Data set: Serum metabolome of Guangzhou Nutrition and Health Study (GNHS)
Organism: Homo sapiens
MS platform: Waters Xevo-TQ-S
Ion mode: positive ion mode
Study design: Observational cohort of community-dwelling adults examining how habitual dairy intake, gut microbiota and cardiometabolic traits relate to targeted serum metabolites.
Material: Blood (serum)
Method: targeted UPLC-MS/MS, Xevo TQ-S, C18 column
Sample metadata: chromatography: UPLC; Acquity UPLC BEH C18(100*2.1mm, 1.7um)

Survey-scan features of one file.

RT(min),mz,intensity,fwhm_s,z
3.85,353.200,1.8e3,2,-
3.87,131.900,7.5e3,1,-
3.87,317.100,9.4e3,1,-
3.89,287.100,6.9e3,3,-
3.89,397.200,5.5e3,2,-
3.91,356.100,8.0e3,1,-
3.94,383.200,8.6e3,1,-
3.97,317.100,3.0e3,2,-
4.02,356.100,2.6e4,3,-
4.02,403.100,6.1e3,2,-
4.08,356.100,1.7e4,2,-
4.08,131.900,1.4e4,3,-
4.10,317.100,3.9e4,2,-
4.10,403.100,5.9e3,5,-
4.18,306.100,3.1e4,3,-
4.19,317.100,2.2e3,2,-
4.19,287.100,3.6e4,5,-
4.19,397.200,4.3e3,1,-
4.27,287.100,3.4e4,2,-
4.27,306.100,3.4e4,4,-
